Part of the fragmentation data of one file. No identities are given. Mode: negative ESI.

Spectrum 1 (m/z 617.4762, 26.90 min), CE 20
# Ion m/z|I(rel)
617.476|100
238.077|5
224.062|2

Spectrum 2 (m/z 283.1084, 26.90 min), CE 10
# Ion m/z|I(rel)
283.108|100
283.264|6
282.251|2
282.995|1
283.228|1

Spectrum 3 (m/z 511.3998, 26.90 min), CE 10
# Ion m/z|I(rel)
511.399|100
510.387|2
511.258|1

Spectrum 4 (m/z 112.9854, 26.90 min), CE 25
# Ion m/z|I(rel)
68.996|100

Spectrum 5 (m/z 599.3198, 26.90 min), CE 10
# Ion m/z|I(rel)
599.319|100
598.504|3
598.306|1

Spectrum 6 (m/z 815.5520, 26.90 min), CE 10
# Ion m/z|I(rel)
112.985|100
815.548|11

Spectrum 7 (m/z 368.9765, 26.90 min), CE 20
# Ion m/z|I(rel)
368.976|100
168.989|98
218.986|26
118.993|6
169.993|2

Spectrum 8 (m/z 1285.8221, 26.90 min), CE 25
# Ion m/z|I(rel)
285.124|100
583.255|11
286.128|9
253.135|6
584.259|2

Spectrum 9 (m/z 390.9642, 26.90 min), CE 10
# Ion m/z|I(rel)
346.974|100
390.964|96
280.982|61
230.986|40
134.987|8
347.978|6
84.990|4
281.985|3
281.139|3
255.233|2

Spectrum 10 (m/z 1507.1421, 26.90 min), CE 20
# Ion m/z|I(rel)
687.544|100
688.547|23
744.552|9
281.249|7
747.564|3
255.232|2
745.558|2

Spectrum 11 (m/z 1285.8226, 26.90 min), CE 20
# Ion m/z|I(rel)
285.124|100
583.255|67
584.259|23
286.128|13
687.544|6
253.135|4
297.125|3

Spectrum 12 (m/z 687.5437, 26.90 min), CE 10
# Ion m/z|I(rel)
687.543|100

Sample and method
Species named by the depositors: Homo sapiens
Study: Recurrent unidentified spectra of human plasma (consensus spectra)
